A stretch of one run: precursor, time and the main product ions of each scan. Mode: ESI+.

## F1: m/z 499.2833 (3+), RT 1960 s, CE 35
422.7690	27
440.5797	5
446.3815	19
449.9273	8
455.8120	81
456.6634	4
569.0386	5
583.1043	5
624.7749	5
633.6589	100
673.9559	5
683.1787	83

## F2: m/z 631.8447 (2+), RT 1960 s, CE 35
509.4554	22
547.4575	8
552.0895	8
557.3448	4
564.4167	21
566.0671	100
614.2771	5
614.9999	5
623.5652	59
699.4265	26
700.4354	5
997.5872	6
1017.6755	12

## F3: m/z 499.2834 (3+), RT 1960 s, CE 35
422.7311	35
440.6664	5
446.4265	19
450.0063	9
455.7794	86
456.5770	4
465.8183	4
583.0373	5
620.9362	4
633.6365	100
674.1757	9
683.1992	84

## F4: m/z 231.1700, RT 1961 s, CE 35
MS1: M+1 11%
71.9684	100
131.9545	62
185.1352	67
213.0994	86

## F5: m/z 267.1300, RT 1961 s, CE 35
166.0659	69
221.1596	30
249.1274	100

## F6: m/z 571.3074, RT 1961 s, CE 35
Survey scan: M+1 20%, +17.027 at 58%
213.1404	6
230.1522	100
329.2585	10
553.3167	16

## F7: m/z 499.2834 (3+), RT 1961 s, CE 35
422.7977	35
446.5528	25
450.1205	9
455.9212	97
487.8997	5
624.6881	6
633.6877	100
634.6374	11
683.2142	81
684.0339	9

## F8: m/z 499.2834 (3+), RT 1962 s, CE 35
422.7610	32
446.4655	17
449.7799	6
455.8042	100
568.8886	6
624.7095	4
633.5927	100
674.1845	5
680.2376	5
683.1999	92

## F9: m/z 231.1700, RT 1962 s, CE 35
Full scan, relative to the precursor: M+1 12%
71.9148	100
132.0862	67
185.1121	68
213.0258	91

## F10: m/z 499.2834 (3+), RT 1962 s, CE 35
422.8403	25
446.5479	20
450.2086	8
455.8722	100
569.1848	4
633.4886	60
634.1876	43
674.2720	6
682.9494	45
683.6592	37

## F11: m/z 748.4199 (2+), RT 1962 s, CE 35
330.2725	5
454.2141	4
585.4507	15
614.4434	6
624.6958	17
633.6260	9
674.1608	56
680.1486	38
683.1248	35
730.8784	15
739.6060	100
893.5641	13
894.7100	4
911.6159	10
1020.7023	4
1148.6768	9
1261.7031	7
1262.8417	6

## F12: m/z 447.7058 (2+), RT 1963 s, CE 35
233.0822	12
243.1215	8
261.0459	48
316.0656	16
376.1499	12
397.9726	6
400.7975	7
406.3583	14
424.7151	6
425.3883	5
429.3371	21
435.1351	11
438.5593	12
439.3189	20
461.2101	4
489.1174	13
519.3278	10
617.2590	12
634.3681	100
635.4666	14
745.4432	23
746.5379	6
763.4021	30
764.4973	6

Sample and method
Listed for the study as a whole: food metagenome, blank sample
Acquired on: LTQ-FT (Thermo Fisher Scientific)
Sample: food: Cheeses (processed); organism: food metagenome
Title: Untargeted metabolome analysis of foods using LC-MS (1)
